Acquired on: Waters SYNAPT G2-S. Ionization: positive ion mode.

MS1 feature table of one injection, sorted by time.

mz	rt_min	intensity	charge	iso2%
173.108	11.64	1.7e2	-	-
255.156	11.64	1.6e2	-	-
243.085	11.64	1.5e2	-	-
661.462	11.69	1.1e3	-	-
640.443	11.69	6.0e2	-	-
224.029	11.69	3.8e2	-	-
759.220	11.69	3.5e2	1	-
393.302	11.69	3.1e2	-	-
280.097	11.69	2.8e2	-	-
259.095	11.69	1.8e2	-	-
126.093	11.69	1.7e2	-	-
134.071	11.77	3.9e2	-	-
624.842	11.77	3.6e2	-	-
248.167	11.77	3.4e2	-	-
280.193	11.77	2.7e2	-	-
124.076	11.77	2.5e2	-	-
277.177	11.77	2.5e2	-	-
361.243	11.77	2.4e2	-	-
210.086	11.77	2.0e2	-	-
717.561	11.77	1.6e2	-	-
605.551	11.77	1.5e2	-	-
351.154	11.77	1.5e2	-	-
260.159	11.77	1.1e2	-	-
137.108	11.83	8.1e2	-	-
355.153	11.83	6.2e2	-	-
354.285	11.83	5.5e2	-	-
161.019	11.83	3.4e2	-	-
153.066	11.83	2.6e2	-	-
316.178	11.83	1.9e2	-	-
389.251	11.83	1.6e2	-	-
218.108	11.88	8.9e2	-	-
352.897	11.88	8.4e2	-	-
349.182	11.88	2.8e2	-	-
375.251	11.88	2.0e2	-	-
326.375	11.88	1.9e2	-	-
310.202	11.88	1.8e2	-	-
230.145	11.96	9.2e2	-	-
307.188	11.96	3.9e2	-	-
469.329	11.96	3.8e2	-	-
429.317	11.96	2.1e2	-	-
150.978	11.96	2.1e2	-	-
295.150	11.96	2.1e2	-	-
163.087	11.96	2.0e2	-	-
760.813	11.96	2.0e2	-	-
302.164	11.96	2.0e2	-	-
123.092	12.02	1.5e3	-	-
669.962	12.02	3.9e2	-	-
149.108	12.02	3.3e2	-	-
771.617	12.02	3.3e2	-	-
192.139	12.02	2.6e2	-	-
262.180	12.02	2.5e2	-	-
299.182	12.02	2.5e2	-	-
205.143	12.02	1.8e2	-	-
181.108	12.02	1.5e2	-	-
191.029	12.02	1.4e2	-	-
201.111	12.10	4.6e2	-	-
166.110	12.10	3.5e2	-	-
263.161	12.10	3.1e2	-	-
304.301	12.10	2.6e2	-	-
192.113	12.10	2.4e2	-	-
321.203	12.10	2.1e2	-	-
140.082	12.10	2.0e2	-	-
329.210	12.10	1.8e2	-	-
226.217	12.10	1.8e2	-	-
179.130	12.10	1.5e2	-	-
195.111	12.10	1.5e2	-	-
130.066	12.15	4.5e2	-	-
291.158	12.15	3.6e2	-	-
151.087	12.15	3.2e2	-	-
167.118	12.15	2.4e2	-	-
175.084	12.15	2.4e2	-	-
147.095	12.15	2.1e2	-	-
184.112	12.15	2.0e2	-	-
207.125	12.15	1.7e2	-	-
361.239	12.15	1.2e2	-	-
144.081	12.23	6.9e2	-	-
273.097	12.23	5.6e2	-	-
393.297	12.23	4.0e2	-	-
771.608	12.23	4.0e2	-	-
359.203	12.23	3.7e2	-	-
329.228	12.23	3.4e2	-	-
279.158	12.23	2.8e2	-	-
265.140	12.23	2.5e2	-	-
150.091	12.23	2.5e2	-	-
172.111	12.23	2.3e2	-	-
221.163	12.23	2.0e2	-	-
165.048	12.23	1.6e2	-	-
121.088	12.23	1.4e2	-	-
274.171	12.29	5.7e2	-	-
178.134	12.29	4.0e2	-	-
379.916	12.29	2.7e2	-	-
410.857	12.29	2.7e2	-	-
174.103	12.29	2.3e2	-	-
180.102	12.29	2.2e2	-	-
241.106	12.29	2.1e2	-	-
427.845	12.29	2.0e2	-	-
310.835	12.29	1.7e2	-	-
333.151	12.29	1.4e2	-	-
267.153	12.29	1.1e2	-	-
190.109	12.35	3.3e2	-	-
